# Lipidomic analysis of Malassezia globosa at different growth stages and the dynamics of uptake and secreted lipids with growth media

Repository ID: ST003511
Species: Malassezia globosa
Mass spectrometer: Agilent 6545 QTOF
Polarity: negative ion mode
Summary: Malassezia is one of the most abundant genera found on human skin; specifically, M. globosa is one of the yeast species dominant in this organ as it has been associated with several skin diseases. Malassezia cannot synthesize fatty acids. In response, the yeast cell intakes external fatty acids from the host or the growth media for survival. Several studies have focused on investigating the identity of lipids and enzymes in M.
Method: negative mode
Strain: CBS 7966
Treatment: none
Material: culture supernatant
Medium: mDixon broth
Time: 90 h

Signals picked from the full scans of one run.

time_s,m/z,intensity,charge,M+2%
363,247.024,1.7e3,-,-
366,130.041,1.1e3,-,-
366,709.477,2.4e3,1,-
366,753.504,1.1e3,1,-
367,109.041,1.8e3,-,-
367,107.025,1.1e3,-,-
369,220.027,1.2e3,-,-
370,232.013,1.8e3,-,-
371,219.029,1.3e3,-,-
371,116.025,1.1e3,-,-
372,174.828,1.7e3,-,-
372,218.032,1.4e3,-,-
372,177.016,1.0e3,-,-
373,161.004,1.0e3,-,-
373,105.017,1.3e3,-,-
373,254.221,9.7e2,-,-
373,104.021,9.7e2,-,-
375,113.002,1.5e3,-,-
375,231.012,9.8e2,-,-
375,220.013,1.0e3,-,-
375,412.275,9.5e2,-,-
376,955.971,1.7e3,-,-
376,147.009,1.4e3,-,-
377,234.027,1.0e3,-,-
377,128.999,9.4e2,-,-
378,182.989,1.9e3,-,-
378,246.027,1.4e3,-,-
378,245.029,1.1e3,-,-
380,175.003,2.3e3,-,-
380,201.023,2.1e3,-,-
381,174.007,1.8e3,-,-
381,380.318,1.4e3,-,-
381,822.591,1.0e3,1,-
382,175.021,1.6e3,-,-
382,156.014,1.0e3,-,-
382,202.037,9.8e2,-,-
383,231.011,1.0e3,-,-
383,190.019,1.1e3,-,-
383,249.021,1.9e3,-,-
383,428.319,1.2e3,-,-
